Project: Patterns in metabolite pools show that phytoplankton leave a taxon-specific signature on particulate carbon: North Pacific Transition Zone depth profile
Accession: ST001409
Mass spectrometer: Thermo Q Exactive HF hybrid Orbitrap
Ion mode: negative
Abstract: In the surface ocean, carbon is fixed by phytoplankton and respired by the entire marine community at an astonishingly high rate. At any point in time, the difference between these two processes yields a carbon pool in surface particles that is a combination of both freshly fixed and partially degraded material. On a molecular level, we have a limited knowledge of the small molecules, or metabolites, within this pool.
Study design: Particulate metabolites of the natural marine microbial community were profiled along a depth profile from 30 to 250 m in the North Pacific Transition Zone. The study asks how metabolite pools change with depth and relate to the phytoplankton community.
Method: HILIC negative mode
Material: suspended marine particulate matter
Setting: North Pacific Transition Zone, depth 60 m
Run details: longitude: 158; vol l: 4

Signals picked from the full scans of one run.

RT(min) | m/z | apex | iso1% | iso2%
0.09 | 61.987 | 6.9e7 | - | -
0.09 | 96.969 | 1.5e7 | - | -
0.09 | 80.964 | 9.6e6 | - | -
0.09 | 98.966 | 5.9e6 | - | -
0.09 | 112.985 | 2.0e6 | - | -
0.09 | 118.917 | 2.0e6 | - | -
0.09 | 83.024 | 1.9e6 | - | -
0.09 | 131.035 | 1.3e6 | - | -
0.09 | 157.051 | 7.9e5 | - | -
0.09 | 171.067 | 7.8e5 | - | -
0.09 | 86.024 | 7.4e5 | - | -
0.09 | 136.051 | 7.2e5 | - | -
0.13 | 116.928 | 5.8e7 | - | -
0.13 | 63.991 | 5.4e5 | - | -
0.13 | 88.003 | 5.1e5 | - | -
0.15 | 60.008 | 2.8e6 | - | -
0.16 | 60.983 | 1.0e6 | - | -
0.16 | 60.870 | 7.0e5 | - | -
0.24 | 156.012 | 2.7e6 | - | -
0.24 | 60.983 | 1.2e6 | - | -
0.24 | 60.870 | 7.5e5 | - | -
0.27 | 60.967 | 9.9e5 | - | -
0.29 | 61.987 | 3.4e6 | - | -
0.29 | 61.017 | 5.6e5 | - | -
0.30 | 94.980 | 1.6e6 | - | -
0.33 | 283.265 | 1.3e6 | - | -
0.37 | 114.935 | 2.8e6 | - | -
0.41 | 114.935 | 2.7e6 | - | -
0.41 | 168.050 | 5.6e5 | - | -
0.44 | 106.040 | 4.7e6 | - | -
0.44 | 83.024 | 1.5e6 | - | -
0.44 | 61.001 | 1.1e6 | - | -
0.44 | 107.035 | 9.9e5 | - | -
0.44 | 109.040 | 7.8e5 | - | -
0.44 | 82.040 | 7.1e5 | - | -
0.46 | 255.233 | 1.3e6 | - | -
0.47 | 61.987 | 2.8e6 | - | -
0.52 | 114.935 | 2.8e6 | - | -
0.52 | 60.983 | 1.1e6 | - | -
0.52 | 98.966 | 8.6e5 | - | -
0.58 | 60.870 | 7.6e5 | - | -
0.60 | 114.935 | 2.8e6 | - | -
0.64 | 94.980 | 1.9e6 | - | -
0.69 | 114.935 | 2.8e6 | - | -
0.73 | 60.008 | 2.3e6 | 10 | -
0.78 | 114.935 | 2.9e6 | 3 | -
0.80 | 60.870 | 7.0e5 | - | -
0.81 | 60.983 | 1.0e6 | - | -
0.83 | 114.935 | 3.1e6 | - | -
0.83 | 116.934 | 1.5e6 | - | -
0.86 | 61.002 | 5.8e5 | - | -
0.89 | 96.969 | 1.9e6 | - | -
0.92 | 60.870 | 6.6e5 | - | -
0.95 | 94.980 | 2.1e6 | - | -
0.96 | 60.983 | 1.0e6 | - | -
1.01 | 60.008 | 2.9e6 | 5 | -
1.09 | 60.983 | 9.8e5 | - | -
1.12 | 106.040 | 1.6e6 | - | -
1.15 | 94.980 | 1.9e6 | - | -
1.19 | 61.115 | 9.3e5 | - | -
1.19 | 60.870 | 8.9e5 | - | -
1.19 | 61.002 | 6.7e5 | - | -
1.21 | 60.008 | 3.3e6 | - | -
1.22 | 114.935 | 2.7e6 | - | -
1.25 | 60.983 | 1.1e6 | - | -
1.27 | 114.935 | 2.9e6 | - | -
1.27 | 94.980 | 2.0e6 | - | -
1.33 | 60.870 | 6.5e5 | - | -
1.35 | 83.024 | 1.1e6 | - | -
1.36 | 114.935 | 2.9e6 | - | -
1.44 | 60.008 | 3.4e6 | - | -
1.44 | 94.980 | 2.0e6 | - | -
1.50 | 60.008 | 3.4e6 | - | -
1.51 | 106.040 | 2.2e6 | - | -
1.53 | 60.983 | 1.1e6 | - | -
1.57 | 60.870 | 6.0e5 | - | -
1.61 | 60.967 | 1.0e6 | - | -
1.62 | 333.208 | 7.0e5 | 21 | -
1.62 | 162.982 | 5.8e5 | - | -
1.64 | 171.138 | 1.1e6 | - | -
1.65 | 186.154 | 9.4e5 | - | -
1.65 | 61.017 | 7.8e5 | - | -
1.68 | 372.245 | 5.5e5 | - | -
1.70 | 157.123 | 4.0e6 | 9 | -
1.70 | 172.139 | 1.9e6 | 11 | -
1.71 | 106.040 | 2.6e6 | - | -
1.71 | 83.024 | 1.3e6 | - | -
1.71 | 60.983 | 1.1e6 | - | -
1.71 | 107.035 | 5.2e5 | - | -
1.77 | 143.107 | 1.4e6 | - | -
1.79 | 356.250 | 5.6e5 | - | -
1.82 | 60.870 | 7.3e5 | - | -
1.91 | 60.983 | 7.1e5 | - | -
1.93 | 129.091 | 7.5e5 | - | -
1.95 | 163.076 | 5.9e5 | - | -
1.96 | 60.983 | 1.1e6 | - | -
2.05 | 383.097 | 5.9e5 | - | -
2.05 | 61.002 | 4.8e5 | - | -
2.11 | 60.870 | 8.2e5 | - | -
2.13 | 115.075 | 2.4e6 | 9 | -
2.14 | 114.935 | 3.0e6 | - | -
2.14 | 60.983 | 1.1e6 | - | -
2.14 | 138.019 | 9.0e5 | - | -
2.21 | 87.044 | 5.7e5 | - | -
2.24 | 106.040 | 3.9e6 | - | -
2.24 | 83.024 | 2.0e6 | - | -
2.24 | 109.040 | 6.5e5 | - | -
2.24 | 107.035 | 6.5e5 | - | -
2.24 | 82.040 | 5.1e5 | - | -
2.25 | 94.980 | 1.9e6 | - | -
2.27 | 91.021 | 8.9e6 | 5 | 3
2.27 | 60.870 | 8.0e5 | - | -
2.27 | 93.000 | 7.4e5 | - | -
2.27 | 74.990 | 5.7e5 | - | -
2.28 | 163.076 | 7.8e5 | - | -
2.28 | 199.097 | 6.4e5 | - | -
2.30 | 237.125 | 8.3e5 | - | -
2.31 | 101.060 | 1.4e6 | - | -
2.33 | 103.039 | 1.6e6 | - | -
2.34 | 209.045 | 9.5e5 | - | -
2.37 | 60.983 | 9.5e5 | - | -
2.39 | 60.967 | 1.8e6 | - | -
2.39 | 61.017 | 1.1e6 | - | -
2.39 | 61.018 | 6.3e5 | - | -
2.42 | 87.044 | 5.9e5 | - | -
2.43 | 74.993 | 5.2e5 | - | -
2.43 | 121.029 | 4.8e5 | - | -
2.48 | 94.980 | 1.9e6 | - | -
2.49 | 114.935 | 1.9e6 | - | -
2.51 | 98.966 | 6.4e5 | - | -
2.63 | 114.935 | 2.1e6 | - | -
2.63 | 60.983 | 1.1e6 | - | -
2.63 | 61.002 | 5.8e5 | - | -
2.64 | 123.901 | 5.0e5 | - | -
2.66 | 106.040 | 2.0e6 | - | -
2.71 | 96.969 | 1.5e6 | - | -
2.72 | 60.008 | 2.4e6 | - | -
2.72 | 94.980 | 1.9e6 | - | -
2.74 | 60.967 | 1.5e6 | - | -
2.75 | 61.017 | 1.3e6 | - | -
2.75 | 60.983 | 9.9e5 | - | -
2.78 | 87.044 | 5.3e5 | - | -
2.81 | 96.969 | 1.5e6 | - | -
2.83 | 106.040 | 1.8e6 | - | -
2.89 | 124.990 | 1.5e6 | - | -
2.89 | 96.959 | 7.0e5 | - | -
2.90 | 106.040 | 2.2e6 | - | -
2.92 | 60.870 | 7.9e5 | - | -
2.99 | 83.024 | 1.3e6 | - | -
2.99 | 121.029 | 6.2e5 | - | -
3.02 | 60.870 | 7.2e5 | - | -
3.04 | 106.040 | 4.4e6 | - | -
3.04 | 103.039 | 1.2e6 | - | -
3.04 | 107.035 | 1.1e6 | - | -
3.04 | 132.056 | 5.9e5 | - | -
3.04 | 109.040 | 5.4e5 | - | -
3.04 | 115.075 | 5.0e5 | - | -
3.04 | 91.029 | 5.0e5 | - | -
3.16 | 106.040 | 2.1e6 | - | -
3.16 | 94.980 | 1.9e6 | - | -
3.16 | 61.017 | 5.9e5 | - | -
3.19 | 60.967 | 1.5e6 | - | -
3.19 | 61.017 | 1.3e6 | - | -
3.19 | 61.001 | 1.1e6 | - | -
3.27 | 61.001 | 6.0e5 | - | -
3.28 | 116.934 | 1.8e6 | - | -
3.28 | 123.901 | 5.6e5 | - | -
3.30 | 114.935 | 4.1e6 | - | -
3.30 | 337.907 | 2.8e6 | 4 | 45
3.31 | 203.869 | 4.9e5 | - | -
3.34 | 60.983 | 1.1e6 | - | -
3.39 | 60.870 | 6.7e5 | - | -
3.40 | 60.983 | 1.1e6 | - | -
3.40 | 61.018 | 5.2e5 | - | -
3.42 | 60.967 | 1.5e6 | - | -
3.42 | 61.017 | 9.8e5 | - | -
3.43 | 106.040 | 1.4e6 | - | -
3.51 | 114.935 | 6.2e5 | - | -
3.62 | 60.983 | 1.1e6 | - | -
3.74 | 61.002 | 5.1e5 | - | -
3.77 | 191.105 | 6.8e5 | - | -
3.79 | 61.001 | 8.5e5 | - | -
3.85 | 60.983 | 1.1e6 | - | -
3.88 | 106.040 | 1.9e6 | - | -
3.92 | 249.977 | 5.2e5 | - | -
4.00 | 60.983 | 9.1e5 | - | -
4.08 | 106.040 | 1.3e6 | - | -
4.08 | 83.024 | 8.9e5 | - | -
4.11 | 60.870 | 6.9e5 | - | -
4.14 | 60.982 | 1.0e6 | - | -
4.29 | 106.040 | 2.3e6 | - | -
4.29 | 61.115 | 8.3e5 | - | -
4.29 | 60.870 | 8.0e5 | - | -
4.35 | 61.003 | 5.0e5 | - | -
4.38 | 60.983 | 1.2e6 | - | -
4.40 | 60.967 | 1.3e6 | - | -
4.40 | 61.017 | 1.0e6 | - | -
4.41 | 106.040 | 2.3e6 | - | -
4.41 | 83.024 | 1.1e6 | - | -
4.41 | 61.017 | 5.1e5 | - | -
